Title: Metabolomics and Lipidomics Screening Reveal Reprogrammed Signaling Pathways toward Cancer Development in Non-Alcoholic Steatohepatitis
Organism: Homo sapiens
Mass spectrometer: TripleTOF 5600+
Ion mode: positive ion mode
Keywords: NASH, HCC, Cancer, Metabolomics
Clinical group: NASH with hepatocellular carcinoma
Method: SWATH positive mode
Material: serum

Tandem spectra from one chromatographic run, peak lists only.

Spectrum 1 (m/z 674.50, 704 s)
dominant [>20%]	315.1015 317.1115 333.1416 347.1371 443.1465 461.1545 479.1625 511.1934 512.1998 529.2053 547.2192 587.2124 629.2219 630.2214 647.2277 649.2487 651.3114 652.3104 653.3021 663.3076 665.2540 666.2504
intermediate [5-20%]	190.0858 480.1668 530.2047 546.2129 664.3174 667.3322

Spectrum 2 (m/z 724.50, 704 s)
dominant [>20%]	515.1041 517.1190 705.2332 721.2144 722.2153
intermediate [5-20%]	245.0679 311.0180 369.1380 385.1169 499.1206 516.1033 701.3576 702.1022 703.2224 704.1903 706.2396 708.3923 709.3566 711.3513 718.0800 719.2314
minor [<5%]	518.1128 688.2256 707.3647 709.2632 713.2979 713.3877 718.3469

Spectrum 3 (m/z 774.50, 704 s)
dominant [>20%]	315.1391 414.3019 415.3031 432.3119 449.3355 454.2920 590.2170 644.1653 748.1889 751.3234 752.2333 753.4075 754.3849 755.3848 756.3829 757.3928 758.2358 759.1987 760.2029 761.1942 762.3683 763.1889 764.4554 765.1987 765.3400 769.3851 769.4913 770.4078

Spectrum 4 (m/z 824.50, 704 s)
dominant [>20%]	315.1304 343.2130 414.3005 415.3071 432.3139 450.3231 454.2950 470.2679 471.2738 816.4664 822.5016
intermediate [5-20%]	449.3405 607.1925 764.4567 800.4140 801.3398 802.9698 803.3467 811.3532 812.3692 813.1683 814.4720 815.4324 815.9313 818.2903 819.2887 819.9688

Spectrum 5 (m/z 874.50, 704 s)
dominant [>20%]	414.3022 415.3037 432.3127 450.3237
intermediate [5-20%]	433.3194 451.3256 470.2645 471.2724 606.1936 607.1933 857.3900 865.8568 866.3944 867.5249
minor [<5%]	315.1347 339.2711 340.2776 454.2957 472.2674 608.1860 726.1249 853.0162 853.5660 860.2638 862.3109 866.5496 868.4138 869.9396

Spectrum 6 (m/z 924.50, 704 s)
dominant [>20%]	414.2989 415.2992 433.3080 900.6345 901.6281
intermediate [5-20%]	274.0920 292.1051 416.3031 432.3121 434.3248 450.3206 451.3198 470.2608 472.2952 473.3018 606.1888 644.1403 899.6228 902.6494 902.8020 903.5920 904.6240 906.3600 906.5096 909.3179 910.4114 913.7110 915.8653

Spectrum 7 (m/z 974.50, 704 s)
dominant [>20%]	414.2971 415.3014 432.3060 899.6306 900.6350 901.6346
intermediate [5-20%]	433.3102 450.3209 470.2632 881.6243 882.6379
minor [<5%]	274.0911 416.3060 451.3212 454.2925 902.6405 950.9542 951.3680 951.4962 952.7532 953.7991 953.9337 954.0997 954.5300 959.4766 963.5062 965.4072 969.4184

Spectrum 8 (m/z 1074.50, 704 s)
dominant [>20%]	414.3017 470.2682 899.6350 900.6428 901.6349 979.6015 980.6009 981.5933 1059.5479 1060.5558
intermediate [5-20%]	415.3052 432.3090 450.3221 454.2928 471.2719 488.2805 881.6265 982.5993 983.5862 1001.5526 1017.5504 1018.5444 1056.5352 1057.0560 1057.5482 1060.0571 1061.5601 1065.5093

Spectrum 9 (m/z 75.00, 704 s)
dominant [>20%]	59.0484
intermediate [5-20%]	53.0023 53.0398 56.0495 61.0258 61.0408 69.0434 70.0630
minor [<5%]	50.0167 55.0532 60.0837

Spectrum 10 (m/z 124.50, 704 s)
dominant [>20%]	58.0648 59.0473 72.0792 118.0836 121.0298
intermediate [5-20%]	53.0024 55.0523 59.0718 60.0494 65.0370 69.0693 70.0648 73.0644 77.0387 78.0424 79.0534 80.0466 84.0405 91.0542 93.0625 105.0692 106.0601 108.0797 109.0077 114.0647 114.0914 119.0864 122.0889

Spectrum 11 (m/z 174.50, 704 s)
dominant [>20%]	77.0383 79.0533 91.0535 96.9493 103.0530 105.0691 114.9591 142.9915 149.0198 150.0676 151.0722 165.0894
intermediate [5-20%]	53.0382 65.0376 78.0471 80.0541 84.9587 93.0651 107.0760 108.0562 121.0666 133.0249 135.0401 135.0773 139.0720 152.0748 162.1073 170.0907

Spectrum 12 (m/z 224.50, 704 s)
dominant [>20%]	151.0751 165.0912 193.0858
intermediate [5-20%]	77.0374 79.0531 91.0536 105.0683 121.0641 135.0809 149.0213 150.0670 152.0780 166.0947 194.0893 205.1609 211.0956
minor [<5%]	103.0525 119.0482 120.0577 123.0790 133.0632 136.0527 153.0802 195.0972 212.0966 217.1699
